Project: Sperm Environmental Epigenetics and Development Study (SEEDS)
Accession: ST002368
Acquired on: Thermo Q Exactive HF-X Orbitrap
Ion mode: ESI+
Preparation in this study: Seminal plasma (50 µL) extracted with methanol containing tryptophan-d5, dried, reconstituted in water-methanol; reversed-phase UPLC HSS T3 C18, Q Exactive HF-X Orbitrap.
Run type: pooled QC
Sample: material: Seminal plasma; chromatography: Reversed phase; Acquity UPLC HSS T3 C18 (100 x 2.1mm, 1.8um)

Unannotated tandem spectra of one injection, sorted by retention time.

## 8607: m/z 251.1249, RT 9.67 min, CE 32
strong (>30%): 188.9697 206.9792 236.9926 251.1288
medium (5-30%): 169.1001 173.0124 195.1181 205.1223 218.9779 233.1204

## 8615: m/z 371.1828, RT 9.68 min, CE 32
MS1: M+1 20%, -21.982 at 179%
strong (>30%): 371.1830
weak (<5%): 301.1420

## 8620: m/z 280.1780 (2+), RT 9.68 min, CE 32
strong (>30%): 84.0809 280.1797
medium (5-30%): 81.0698 84.9599 262.1798 265.9410 299.0640 431.2526
weak (<5%): 85.0656 143.8819

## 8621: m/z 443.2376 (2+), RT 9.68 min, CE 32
strong (>30%): 86.0965 411.1257
medium (5-30%): 84.0444 101.0708 132.1023 197.1293 298.1364 375.1030 393.1195 425.1421

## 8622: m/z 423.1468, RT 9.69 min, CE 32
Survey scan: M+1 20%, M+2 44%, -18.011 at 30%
strong (>30%): 387.1313 405.1464 423.1462
medium (5-30%): 335.1570 361.1151 369.1178 391.1953
weak (<5%): 185.0120 267.0892 353.1673

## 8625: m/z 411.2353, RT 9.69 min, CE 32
strong (>30%): 393.1655
medium (5-30%): 349.1606 373.1591 375.1538 391.1665
weak (<5%): 135.0807 171.0400 297.1045

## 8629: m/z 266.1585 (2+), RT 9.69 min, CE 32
strong (>30%): 84.9600 219.8990 237.9069 251.9234
medium (5-30%): 83.0852 85.0282 143.8848 220.0388 234.0545 396.8655

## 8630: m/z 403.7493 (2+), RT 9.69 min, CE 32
strong (>30%): 371.1831
medium (5-30%): 277.0525 301.1410 315.0683 333.0757 351.0915 367.1919 372.1866 385.2107
weak (<5%): 386.1172

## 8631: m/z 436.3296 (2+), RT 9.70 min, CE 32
strong (>30%): 84.0807 112.1122 418.3152 427.3255 427.8240
medium (5-30%): 71.3054 194.5593 277.0473 392.2427 405.1480

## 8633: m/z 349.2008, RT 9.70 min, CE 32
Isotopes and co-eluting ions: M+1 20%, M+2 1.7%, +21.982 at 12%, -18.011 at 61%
strong (>30%): 261.1852 295.1691 313.1804 331.1911
medium (5-30%): 143.0858 145.1018 183.1154 237.1276 285.1846 287.1631

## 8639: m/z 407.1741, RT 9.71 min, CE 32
strong (>30%): 371.1507 389.1634
medium (5-30%): 181.0192 199.0284 263.0983 265.0722 337.1307 345.1308 363.1234 375.2143

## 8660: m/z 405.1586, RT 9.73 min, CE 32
strong (>30%): 317.1082 335.1169 369.1223 373.1980 387.1357
medium (5-30%): 265.0749 277.0542 303.1544 343.0998 361.1087

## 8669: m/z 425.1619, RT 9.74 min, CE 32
strong (>30%): 345.1147 363.1255 371.1298 389.1385 407.1478
medium (5-30%): 185.0123 327.1057 353.1191 375.2005 393.2182

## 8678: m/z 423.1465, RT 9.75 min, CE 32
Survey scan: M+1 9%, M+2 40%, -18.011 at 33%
strong (>30%): 387.1308 391.1795 405.1400 409.1890
medium (5-30%): 317.1198 343.1169 347.1512 361.1171 369.1235 373.1722

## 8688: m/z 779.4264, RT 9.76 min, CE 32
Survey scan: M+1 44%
strong (>30%): 347.1527 391.1789 409.1896
medium (5-30%): 329.1423 355.1580 373.1684 427.2000 779.4268
weak (<5%): 311.1310 337.1454

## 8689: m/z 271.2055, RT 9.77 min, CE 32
strong (>30%): 131.0858 271.2094
medium (5-30%): 145.1014 169.1012 171.1165 183.1165 211.1495 213.1652 253.1570 253.1990

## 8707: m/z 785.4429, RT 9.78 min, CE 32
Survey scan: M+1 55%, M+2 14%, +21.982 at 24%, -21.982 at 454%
strong (>30%): 415.2070

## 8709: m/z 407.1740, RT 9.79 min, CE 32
strong (>30%): 389.1557 407.1707
medium (5-30%): 337.1317 345.1140 353.1246 363.1250 371.1412
weak (<5%): 221.0477 265.0731 331.1206

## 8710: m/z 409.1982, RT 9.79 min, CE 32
strong (>30%): 347.1529 391.1792
medium (5-30%): 311.1321 329.1427 337.1456 355.1589 373.1690
weak (<5%): 167.0368 221.0845 285.1155

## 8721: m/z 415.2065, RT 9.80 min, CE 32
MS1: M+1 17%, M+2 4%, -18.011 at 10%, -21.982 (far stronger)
strong (>30%): 415.2069
weak (<5%): 353.1747 379.1844 397.1981

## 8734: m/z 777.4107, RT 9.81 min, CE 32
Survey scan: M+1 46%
strong (>30%): 407.1740 409.1899
medium (5-30%): 86.0964 110.0721 347.1567 371.1559 373.1627 389.1625 391.1811 427.1988

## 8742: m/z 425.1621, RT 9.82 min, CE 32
strong (>30%): 349.0974 363.1293 389.1360 407.1465
medium (5-30%): 185.0123 189.0064 335.1140 337.0951 345.1168 371.1337

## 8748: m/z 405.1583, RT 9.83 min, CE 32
strong (>30%): 317.0990 335.1097 373.1979 387.1412
medium (5-30%): 239.0538 265.0687 303.1554 353.1086 361.1028 369.1298

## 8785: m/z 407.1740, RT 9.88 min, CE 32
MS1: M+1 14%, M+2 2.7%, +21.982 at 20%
strong (>30%): 389.1585 407.1684
medium (5-30%): 319.1242 337.1349 371.1468
weak (<5%): 265.0735 331.1189 345.1330 363.1241 375.2132

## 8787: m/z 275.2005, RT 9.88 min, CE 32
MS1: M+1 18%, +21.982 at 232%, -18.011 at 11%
strong (>30%): 275.2041
medium (5-30%): 91.0544 105.0700 119.0855 131.0861 133.1013 145.1013 147.1169 159.1167 161.1326

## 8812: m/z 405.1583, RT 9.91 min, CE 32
strong (>30%): 335.1090 373.1978 387.1411
medium (5-30%): 265.0753 303.1570 317.0963 353.1019 361.1166 369.1324
weak (<5%): 221.0501

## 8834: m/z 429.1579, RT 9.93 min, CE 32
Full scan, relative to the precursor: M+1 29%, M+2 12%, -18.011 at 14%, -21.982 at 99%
strong (>30%): 397.1486 409.1322 411.1493
medium (5-30%): 191.0010 353.1234 361.1261 379.1348 393.1375 415.1604 429.1607

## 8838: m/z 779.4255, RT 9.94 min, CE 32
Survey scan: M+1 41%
strong (>30%): 409.1896
medium (5-30%): 373.1685 391.1790
weak (<5%): 267.0904 347.1514 355.1587

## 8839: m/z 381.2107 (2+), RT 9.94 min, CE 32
strong (>30%): 391.1788 409.1896
medium (5-30%): 121.1015 281.1919 299.2005 317.2111 373.1692 379.1882 392.1805 410.1960

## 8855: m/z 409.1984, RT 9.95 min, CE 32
strong (>30%): 373.1688 391.1795
medium (5-30%): 223.0647 225.0818 249.0796 267.0907 303.1715 329.1395 347.1520 355.1584

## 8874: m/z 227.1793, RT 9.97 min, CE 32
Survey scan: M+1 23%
strong (>30%): 227.1812
medium (5-30%): 131.0858 143.0859 145.1013 157.1014 159.1169 171.1169 185.1324
weak (<5%): 129.0701 199.1482

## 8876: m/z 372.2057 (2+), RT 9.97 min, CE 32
strong (>30%): 391.1788
medium (5-30%): 93.0703 121.1016 299.2006 317.2126 392.1826 409.1900
weak (<5%): 81.0702 95.0854 263.1995

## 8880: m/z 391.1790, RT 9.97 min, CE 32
strong (>30%): 373.1893 377.1910
medium (5-30%): 149.0235 223.0658 303.1648 321.1786 347.1507 355.1605 359.1820

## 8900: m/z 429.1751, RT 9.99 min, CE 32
strong (>30%): 367.1405 397.1485 409.1341 411.1490
medium (5-30%): 189.0067 339.1557 353.1270 379.1324 393.1906 415.1599

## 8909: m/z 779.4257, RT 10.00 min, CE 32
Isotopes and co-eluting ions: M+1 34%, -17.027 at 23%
strong (>30%): 407.1737 409.1897
medium (5-30%): 319.1180 337.1317 371.1533 373.1723 389.1625 391.1735 393.1906 411.2081

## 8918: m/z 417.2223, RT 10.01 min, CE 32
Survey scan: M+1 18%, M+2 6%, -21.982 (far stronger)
strong (>30%): 417.2224
weak (<5%): 355.1883 399.2159

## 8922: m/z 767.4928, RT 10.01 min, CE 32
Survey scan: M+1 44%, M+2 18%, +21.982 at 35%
strong (>30%): 395.2405
medium (5-30%): 377.2274

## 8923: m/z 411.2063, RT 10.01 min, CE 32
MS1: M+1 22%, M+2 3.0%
strong (>30%): 350.1723 394.1983
medium (5-30%): 314.1515 332.1619 340.1640 349.1713 358.1776 368.1504 376.1873
weak (<5%): 395.1887

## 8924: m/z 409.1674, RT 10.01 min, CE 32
strong (>30%): 347.1311 373.1493 391.1644
medium (5-30%): 261.0577 267.0883 329.1203 353.1182 355.1403 365.1418 395.2256

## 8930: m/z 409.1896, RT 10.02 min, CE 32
strong (>30%): 373.1487 391.1639 409.1854
medium (5-30%): 329.1230 347.1322 353.1174 355.1381 365.1408 395.2304
weak (<5%): 267.0872

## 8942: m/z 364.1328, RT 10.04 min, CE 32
strong (>30%): 346.1277 364.1295
medium (5-30%): 55.9348 72.9372 90.9476 321.0838 328.1179 334.1233 336.1414 344.1100

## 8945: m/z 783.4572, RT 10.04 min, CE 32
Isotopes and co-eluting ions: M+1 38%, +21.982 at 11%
strong (>30%): 349.1672 393.1947 411.2032
medium (5-30%): 86.0966 110.0725 331.1590 357.1769 375.1812 413.1836 429.2141

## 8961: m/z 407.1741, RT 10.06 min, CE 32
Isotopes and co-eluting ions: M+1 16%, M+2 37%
strong (>30%): 337.1336 389.1611 407.1687
medium (5-30%): 319.1208 345.1367 355.1371 371.1478 375.2139
weak (<5%): 267.0856 363.1281

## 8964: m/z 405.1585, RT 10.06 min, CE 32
strong (>30%): 373.1986
medium (5-30%): 269.0859 303.1572 317.0967 335.1065 387.1409
weak (<5%): 239.0555 265.0722 353.0972 369.1263

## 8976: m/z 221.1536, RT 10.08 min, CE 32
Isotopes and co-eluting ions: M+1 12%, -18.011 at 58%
strong (>30%): 105.0700 119.0858 161.1324 165.0914 203.1429 221.1553
medium (5-30%): 133.1014 147.0806 175.1496 193.1588

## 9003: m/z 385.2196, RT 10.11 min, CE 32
strong (>30%): 385.2203
medium (5-30%): 295.1247 303.1258 321.1393 339.1464
weak (<5%): 235.1003 277.1118 285.1204 313.1358 357.1532

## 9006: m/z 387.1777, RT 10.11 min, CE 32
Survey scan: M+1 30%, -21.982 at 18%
strong (>30%): 387.1777
medium (5-30%): 369.1669

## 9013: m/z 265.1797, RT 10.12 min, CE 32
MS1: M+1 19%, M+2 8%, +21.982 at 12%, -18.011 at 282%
strong (>30%): 131.0858 187.1485 247.1703
medium (5-30%): 95.0855 109.1013 117.0706 145.1019 169.1015 219.1749 220.9970

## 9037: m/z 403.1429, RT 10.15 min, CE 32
strong (>30%): 371.1834 385.1273
medium (5-30%): 289.0736 301.1409 339.1950 341.1402 357.2075 359.1563 367.1082
weak (<5%): 367.2040

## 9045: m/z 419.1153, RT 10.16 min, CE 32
strong (>30%): 401.2299
medium (5-30%): 357.2080 383.0996 383.2090 387.1501 401.1064
weak (<5%): 50.0751

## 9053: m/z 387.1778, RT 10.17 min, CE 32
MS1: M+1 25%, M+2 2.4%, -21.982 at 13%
strong (>30%): 387.1747
medium (5-30%): 369.1364
weak (<5%): 203.1715 247.0647 259.0687 262.0610 265.0732 299.0970 302.8132 317.1099

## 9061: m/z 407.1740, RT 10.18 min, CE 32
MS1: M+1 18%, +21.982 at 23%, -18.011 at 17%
strong (>30%): 337.1351 371.1326 389.1461
medium (5-30%): 277.0513 319.1266 331.0985 345.1300 349.1084 363.1278 375.2134

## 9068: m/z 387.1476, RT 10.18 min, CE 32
strong (>30%): 369.1360
medium (5-30%): 56.9651 185.0497 247.0652 265.0764 299.0914 317.1046 351.1229
weak (<5%): 183.0361 373.1760

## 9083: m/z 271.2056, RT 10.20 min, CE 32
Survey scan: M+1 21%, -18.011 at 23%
strong (>30%): 117.0696 131.0859 145.1014 157.1013 159.1173 169.1003 171.1164 173.1330 201.1277 253.2052

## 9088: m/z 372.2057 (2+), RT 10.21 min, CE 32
strong (>30%): 354.1760
medium (5-30%): 93.0393 391.1754

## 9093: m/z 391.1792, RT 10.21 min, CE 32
strong (>30%): 373.1977
medium (5-30%): 149.0233 303.1590 377.1892

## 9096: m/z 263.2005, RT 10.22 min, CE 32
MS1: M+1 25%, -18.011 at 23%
strong (>30%): 135.1167 263.2024
medium (5-30%): 79.0543 81.0699 93.0701 95.0859 107.0857 121.1014 133.1011 149.1323

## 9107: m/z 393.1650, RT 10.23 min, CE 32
strong (>30%): 375.2176

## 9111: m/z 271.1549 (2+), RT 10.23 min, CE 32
strong (>30%): 81.0703 131.0856 145.1013 157.1000 159.1168 171.1171 173.1332 201.1283 253.1965 271.1549

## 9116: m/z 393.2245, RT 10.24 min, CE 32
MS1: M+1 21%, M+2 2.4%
strong (>30%): 393.2251
weak (<5%): 375.2153
